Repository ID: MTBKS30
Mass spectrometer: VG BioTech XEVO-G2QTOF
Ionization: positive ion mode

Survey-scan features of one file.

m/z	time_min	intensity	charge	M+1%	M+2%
141.959	3.45	1.8e2	-	-	-
227.159	3.45	1.3e2	-	-	-
182.961	3.45	1.1e2	-	-	-
195.059	3.45	2.5e2	-	-	-
451.149	3.45	1.8e2	-	-	-
395.066	3.45	1.3e2	-	-	-
330.188	3.45	3.1e2	-	-	-
199.989	3.45	1.9e2	-	-	-
158.000	3.45	1.9e2	-	-	-
113.963	3.45	1.2e2	-	-	-
147.045	3.46	1.8e2	-	-	-
163.110	3.46	1.1e2	-	-	-
127.074	3.46	2.4e2	-	-	-
161.130	3.46	1.8e2	-	-	-
182.980	3.46	1.7e2	-	-	-
330.181	3.46	1.7e2	-	-	-
163.035	3.46	1.6e2	-	-	-
432.276	3.46	1.2e2	-	-	-
225.148	3.47	2.1e2	-	-	-
189.129	3.47	1.6e2	-	-	-
149.097	3.47	1.6e2	-	-	-
430.230	3.47	2.2e2	-	-	-
171.989	3.47	1.8e2	-	-	-
432.260	3.48	1.1e2	-	-	-
369.190	3.48	2.0e2	-	-	-
189.122	3.48	1.5e2	-	-	-
184.986	3.48	1.5e2	-	-	-
158.005	3.48	1.5e2	-	-	-
209.155	3.48	2.6e2	-	-	-
113.059	3.48	1.1e2	-	-	-
96.960	3.48	1.1e2	-	-	-
202.949	3.49	2.2e2	-	-	-
159.962	3.49	1.2e2	-	-	-
95.087	3.49	1.1e2	-	-	-
186.953	3.50	2.0e2	-	-	-
169.982	3.50	1.6e2	-	-	-
328.031	3.50	1.4e2	-	-	-
137.095	3.51	2.1e2	-	-	-
197.118	3.51	3.1e2	-	-	-
234.088	3.52	1.9e2	-	-	-
215.070	3.52	1.8e2	-	-	-
89.506	3.52	1.2e2	-	-	-
141.959	3.55	1.8e2	-	-	-
183.103	3.55	1.9e2	-	-	-
147.044	3.55	1.4e2	-	-	-
197.112	3.56	1.8e2	-	-	-
130.968	3.56	2.4e2	-	-	-
99.082	3.56	1.2e2	-	-	-
179.070	3.57	1.3e2	-	-	-
154.993	3.57	1.9e2	-	-	-
125.095	3.57	1.2e2	-	-	-
90.506	3.57	1.1e2	-	-	-
102.033	3.57	1.1e2	-	-	-
169.082	3.57	1.1e2	-	-	-
400.221	3.57	1.1e2	-	-	-
421.149	3.58	1.3e2	-	-	-
436.110	3.58	1.2e2	-	-	-
189.128	3.58	1.1e2	-	-	-
202.952	3.58	2.4e2	-	-	-
130.970	3.59	2.7e2	-	-	-
485.101	3.59	1.3e2	-	-	-
177.053	3.60	1.9e2	-	-	-
373.121	3.60	1.4e2	-	-	-
113.963	3.60	1.4e2	-	-	-
156.961	3.60	1.4e2	-	-	-
319.111	3.60	2.1e2	-	-	-
157.998	3.60	1.1e2	-	-	-
154.990	3.61	1.9e2	-	-	-
183.102	3.61	1.6e2	-	-	-
169.085	3.61	1.1e2	-	-	-
171.147	3.62	1.7e2	-	-	-
96.959	3.62	1.1e2	-	-	-
147.930	3.62	1.4e2	-	-	-
177.110	3.63	2.1e2	-	-	-
112.018	3.63	1.9e2	-	-	-
361.151	3.63	2.0e2	-	-	-
409.126	3.63	1.1e2	-	-	-
199.986	3.63	2.3e2	-	-	-
409.120	3.63	1.6e2	-	-	-
117.092	3.64	1.7e2	-	-	-
379.108	3.64	1.2e2	-	-	-
117.088	3.64	1.6e2	-	-	-
125.096	3.64	1.1e2	-	-	-
535.131	3.65	1.5e2	-	-	-
90.505	3.65	1.2e2	-	-	-
384.228	3.65	3.3e2	-	-	-
111.984	3.65	1.3e2	-	-	-
171.993	3.66	2.5e2	-	-	-
517.131	3.66	2.2e2	-	-	-
159.102	3.66	1.1e2	-	-	-
333.189	3.66	3.5e2	-	-	-
177.053	3.66	3.3e2	-	-	-
518.140	3.66	1.3e2	-	-	-
182.985	3.67	2.4e2	-	-	-
330.192	3.67	2.0e2	-	-	-
186.949	3.67	1.5e2	-	-	-
141.094	3.67	2.4e2	-	-	-
378.134	3.67	1.3e2	-	-	-
171.143	3.67	1.1e2	-	-	-
154.988	3.68	2.3e2	-	-	-
190.956	3.68	1.1e2	-	-	-
158.001	3.69	2.2e2	-	-	-
141.956	3.69	2.0e2	-	-	-
373.074	3.69	1.7e2	-	-	-
182.989	3.69	3.3e2	-	-	-
235.180	3.69	2.3e2	-	-	-
207.140	3.69	1.5e2	-	-	-
163.037	3.70	3.4e2	-	-	-
434.196	3.70	3.4e2	-	-	-
462.235	3.70	1.1e2	-	-	-
373.069	3.70	3.2e2	-	-	-
112.020	3.70	2.4e2	-	-	-
154.987	3.70	1.8e2	-	-	-
517.135	3.70	1.1e2	-	-	-
172.096	3.73	1.2e2	-	-	-
373.062	3.73	2.5e2	-	-	-
191.141	3.73	1.3e2	-	-	-
199.988	3.74	1.8e2	-	-	-
295.091	3.74	1.3e2	-	-	-
549.193	3.74	1.2e2	-	-	-
141.957	3.74	1.9e2	-	-	-
934.236	3.74	1.4e2	-	-	-
474.215	3.75	1.4e2	-	-	-
425.147	3.75	1.4e2	-	-	-
148.060	3.75	1.2e2	-	-	-
163.040	3.76	3.2e2	-	-	-
181.123	3.76	1.2e2	-	-	-
154.990	3.77	2.4e2	-	-	-
113.963	3.77	1.2e2	-	-	-
365.134	3.77	2.3e2	-	-	-
207.138	3.77	2.2e2	-	-	-
934.265	3.77	2.0e2	-	-	-
549.163	3.77	1.5e2	-	-	-
184.984	3.77	1.4e2	-	-	-
425.152	3.77	1.7e2	-	-	-
253.142	3.77	1.2e2	-	-	-
295.098	3.77	2.6e2	-	-	-
110.520	3.77	1.2e2	-	-	-
158.002	3.78	2.4e2	-	-	-
413.223	3.78	1.8e2	-	-	-
127.040	3.78	1.3e2	-	-	-
217.073	3.78	2.1e2	-	-	-
549.173	3.78	1.9e2	-	-	-
137.098	3.78	1.9e2	-	-	-
153.127	3.78	1.8e2	-	-	-
211.132	3.78	1.2e2	-	-	-
149.094	3.78	1.1e2	-	-	-
111.985	3.79	1.3e2	-	-	-
154.968	3.79	1.1e2	-	-	-
412.227	3.79	3.3e2	-	-	-
448.101	3.79	2.7e2	1	39	-
377.137	3.79	1.7e2	-	-	-
225.163	3.79	1.5e2	-	-	-
171.992	3.79	2.9e2	-	-	-
182.986	3.80	2.7e2	-	-	-
164.074	3.80	1.3e2	-	-	-
190.961	3.80	1.7e2	-	-	-
144.084	3.80	1.6e2	-	-	-
153.130	3.80	1.3e2	-	-	-
359.172	3.81	2.3e2	-	-	-
963.280	3.81	1.1e2	-	-	-
197.116	3.81	3.1e2	-	-	-
934.287	3.81	1.4e2	-	-	-
197.120	3.82	3.5e2	-	-	-
171.140	3.82	1.2e2	-	-	-
169.979	3.82	3.1e2	-	-	-
113.964	3.82	1.4e2	-	-	-
188.956	3.82	1.4e2	-	-	-
611.156	3.82	1.1e2	-	-	-
167.107	3.82	1.4e2	-	-	-
154.993	3.82	1.2e2	-	-	-
102.033	3.83	1.8e2	-	-	-
164.070	3.83	1.1e2	-	-	-
933.247	3.83	2.6e2	-	-	-
154.160	3.84	1.6e2	-	-	-
179.108	3.84	1.1e2	-	-	-
153.129	3.84	1.4e2	-	-	-
211.133	3.84	2.3e2	-	-	-
89.507	3.84	1.9e2	-	-	-
486.236	3.84	1.3e2	-	-	-
163.036	3.84	1.3e2	-	-	-
405.144	3.84	1.2e2	-	-	-
567.178	3.85	2.2e2	-	-	-
199.986	3.85	1.4e2	-	-	-
568.191	3.85	1.1e2	-	-	-
202.954	3.85	2.2e2	-	-	-
158.000	3.85	1.3e2	-	-	-
235.179	3.86	1.2e2	-	-	-
125.096	3.86	1.1e2	-	-	-
154.990	3.87	2.0e2	-	-	-
648.211	3.87	1.9e2	-	-	-
186.956	3.87	3.2e2	-	-	-
269.139	3.87	1.4e2	-	-	-
112.017	3.87	2.6e2	-	-	-
171.995	3.87	1.9e2	-	-	-
207.137	3.88	2.6e2	-	-	-
182.988	3.88	2.0e2	-	-	-
125.059	3.88	1.5e2	-	-	-
183.101	3.88	1.4e2	-	-	-
123.082	3.88	1.3e2	-	-	-
179.106	3.88	1.3e2	-	-	-
233.118	3.88	2.3e2	-	-	-
141.093	3.88	1.4e2	-	-	-
425.168	3.88	1.2e2	-	-	-
308.091	3.88	1.2e2	-	-	-
225.146	3.89	3.2e2	-	-	-
649.117	3.89	3.3e2	-	-	-
345.574	3.89	1.3e2	-	-	-
333.042	3.89	1.2e2	-	-	-
325.059	3.93	3.1e2	2	57	-
519.021	3.93	1.9e2	-	-	-
518.025	3.94	2.0e2	-	-	-
353.055	3.94	1.5e2	-	-	-
129.050	3.94	1.2e2	-	-	-
363.136	3.95	3.1e2	-	-	-
664.072	3.95	2.2e2	-	-	-
184.987	3.95	1.4e2	-	-	-
363.153	3.95	1.4e2	-	-	-
158.003	3.96	1.3e2	-	-	-
398.179	3.98	1.9e2	-	-	-
141.090	3.98	1.6e2	-	-	-
387.197	3.99	1.5e2	-	-	-
141.959	3.99	1.5e2	-	-	-
167.105	3.99	2.2e2	-	-	-
711.288	3.99	1.3e2	-	-	-
154.989	4.00	1.9e2	-	-	-
466.113	4.00	1.2e2	-	-	-
252.087	4.00	3.2e2	-	-	-
230.948	4.00	1.3e2	-	-	-
251.184	4.01	1.2e2	-	-	-
163.043	4.01	1.4e2	-	-	-
714.396	4.02	1.1e2	-	-	-
169.090	4.02	1.4e2	-	-	-
129.092	4.02	1.2e2	-	-	-
128.949	4.02	2.3e2	-	-	-
169.085	4.02	1.8e2	-	-	-
153.128	4.02	1.7e2	-	-	-
141.960	4.03	1.3e2	-	-	-
219.100	4.03	1.4e2	-	-	-
179.111	4.03	1.1e2	-	-	-
202.953	4.04	1.7e2	-	-	-
129.130	4.04	1.3e2	-	-	-
183.100	4.04	1.3e2	-	-	-
199.986	4.04	1.3e2	-	-	-
207.137	4.04	1.2e2	-	-	-
206.079	4.04	2.4e2	-	-	-
102.035	4.04	1.4e2	-	-	-
116.073	4.04	1.3e2	-	-	-
182.985	4.04	2.6e2	-	-	-
190.958	4.04	1.7e2	-	-	-
129.125	4.05	1.1e2	-	-	-
111.984	4.05	1.5e2	-	-	-
110.024	4.05	2.3e2	-	-	-
197.117	4.05	1.7e2	-	-	-
171.994	4.05	1.6e2	-	-	-
90.505	4.08	1.2e2	-	-	-
116.068	4.08	1.1e2	-	-	-
191.142	4.09	1.5e2	-	-	-
612.165	4.09	1.3e2	-	-	-
147.930	4.09	1.1e2	-	-	-
209.151	4.10	1.8e2	-	-	-
465.124	4.10	1.5e2	-	-	-
317.070	4.10	1.1e2	-	-	-
227.163	4.11	2.4e2	-	-	-
1242.213	4.11	1.1e2	-	-	-
141.090	4.11	1.4e2	-	-	-
611.173	4.12	2.0e2	-	-	-
89.507	4.13	1.7e2	-	-	-
186.955	4.15	3.4e2	-	-	-
154.992	4.16	2.6e2	-	-	-
158.003	4.16	1.7e2	-	-	-
176.155	4.16	1.1e2	-	-	-
649.086	4.17	2.2e2	-	-	-
337.570	4.17	1.9e2	-	-	-
614.145	4.18	2.4e2	-	-	-
598.187	4.19	2.4e2	-	-	-
633.103	4.19	2.0e2	-	-	-
1243.279	4.19	1.1e2	-	-	-
141.957	4.23	1.1e2	-	-	-
177.056	4.24	2.8e2	-	-	-
141.089	4.24	2.8e2	-	-	-
625.170	4.24	2.0e2	-	-	-
181.120	4.25	1.2e2	-	-	-
441.306	4.25	1.2e2	-	-	-
125.094	4.26	1.1e2	-	-	-
197.119	4.27	2.7e2	-	-	-
109.100	4.27	1.8e2	-	-	-
202.946	4.27	1.5e2	-	-	-
611.168	4.27	1.2e2	-	-	-
325.100	4.27	1.1e2	-	-	-
197.112	4.27	2.9e2	-	-	-
288.054	4.28	1.9e2	-	-	-
199.990	4.28	1.3e2	-	-	-
186.958	4.28	3.1e2	-	-	-
154.989	4.28	3.0e2	-	-	-
163.042	4.28	1.4e2	-	-	-
373.137	4.28	1.2e2	-	-	-
596.181	4.29	3.1e2	-	-	-
372.216	4.29	1.7e2	-	-	-
139.074	4.29	1.4e2	-	-	-
405.680	4.29	1.4e2	-	-	-
141.095	4.29	1.2e2	-	-	-
695.283	4.29	1.1e2	-	-	-
371.198	4.29	2.7e2	-	-	-
197.123	4.29	1.8e2	-	-	-
583.218	4.29	1.4e2	-	-	-
255.153	4.30	2.3e2	-	-	-
610.305	4.30	2.2e2	-	-	-
449.100	4.30	2.8e2	-	-	-
130.968	4.30	2.5e2	-	-	-
237.151	4.30	2.3e2	-	-	-
949.263	4.30	2.1e2	-	-	-
128.946	4.30	2.2e2	-	-	-
182.984	4.30	2.0e2	-	-	-
592.300	4.30	1.8e2	-	-	-
169.982	4.31	2.0e2	-	-	-
141.955	4.32	1.8e2	-	-	-
158.001	4.32	1.6e2	-	-	-
186.950	4.32	1.5e2	-	-	-
169.975	4.33	3.5e2	-	-	-
141.091	4.33	3.4e2	-	-	-
182.988	4.33	1.9e2	-	-	-
184.985	4.33	1.8e2	-	-	-
153.126	4.33	1.5e2	-	-	-
236.147	4.33	1.9e2	-	-	-
171.997	4.33	1.9e2	-	-	-
154.988	4.33	1.6e2	-	-	-
188.957	4.33	1.4e2	-	-	-
182.980	4.34	3.2e2	-	-	-
169.088	4.34	1.4e2	-	-	-
404.195	4.34	1.6e2	-	-	-
197.122	4.34	1.2e2	-	-	-
236.144	4.34	2.4e2	-	-	-
181.122	4.34	1.8e2	-	-	-
141.087	4.34	1.7e2	-	-	-
141.960	4.34	1.4e2	-	-	-
111.984	4.34	1.1e2	-	-	-
179.107	4.35	1.2e2	-	-	-
371.219	4.35	1.5e2	-	-	-
90.503	4.35	1.3e2	-	-	-
137.093	4.35	2.7e2	-	-	-
90.507	4.35	1.1e2	-	-	-
409.160	4.36	2.7e2	-	-	-
128.950	4.36	2.7e2	-	-	-
586.243	4.36	2.0e2	-	-	-
102.035	4.36	1.5e2	-	-	-
255.158	4.36	1.1e2	-	-	-
585.241	4.39	2.2e2	-	-	-
405.120	4.39	1.9e2	-	-	-
210.159	4.39	1.6e2	-	-	-
202.953	4.39	1.4e2	-	-	-
154.992	4.40	1.6e2	-	-	-
184.984	4.40	1.2e2	-	-	-
626.293	4.40	1.1e2	-	-	-
169.977	4.40	3.2e2	-	-	-
102.034	4.40	1.5e2	-	-	-
175.145	4.40	1.2e2	-	-	-
178.087	4.41	1.8e2	-	-	-
141.091	4.42	3.1e2	-	-	-
251.127	4.42	2.3e2	-	-	-
199.986	4.42	1.5e2	-	-	-
450.105	4.42	1.3e2	-	-	-
182.981	4.42	1.2e2	-	-	-
154.987	4.42	1.8e2	-	-	-
184.982	4.42	1.2e2	-	-	-
169.974	4.42	2.8e2	-	-	-
449.092	4.42	2.6e2	-	-	-
153.129	4.42	1.4e2	-	-	-
796.367	4.43	2.0e2	-	-	-
197.118	4.43	1.5e2	-	-	-
435.160	4.43	2.8e2	-	-	-
123.080	4.44	1.1e2	-	-	-
167.105	4.44	1.4e2	-	-	-
171.993	4.44	2.5e2	-	-	-
151.110	4.44	1.5e2	-	-	-
213.183	4.44	1.5e2	-	-	-
154.994	4.44	1.5e2	-	-	-
211.139	4.44	1.2e2	-	-	-
431.200	4.44	2.0e2	-	-	-
251.119	4.44	1.7e2	-	-	-
156.967	4.44	1.2e2	-	-	-
796.360	4.45	1.4e2	1	77	-
125.095	4.45	1.4e2	-	-	-
375.239	4.45	1.4e2	-	-	-
111.985	4.45	1.2e2	-	-	-
163.037	4.45	1.9e2	-	-	-
315.106	4.45	1.1e2	-	-	-
426.155	4.46	2.4e2	-	-	-
851.294	4.46	1.9e2	-	-	-
171.150	4.46	1.6e2	-	-	-
113.015	4.46	1.2e2	-	-	-
149.043	4.46	2.3e2	-	-	-
181.120	4.46	2.0e2	-	-	-
179.107	4.46	1.2e2	-	-	-
426.148	4.47	3.4e2	-	-	-
592.310	4.47	2.5e2	-	-	-
796.386	4.47	1.4e2	-	-	-
211.168	4.47	1.7e2	-	-	-
184.987	4.47	1.6e2	-	-	-
469.144	4.48	1.4e2	-	-	-
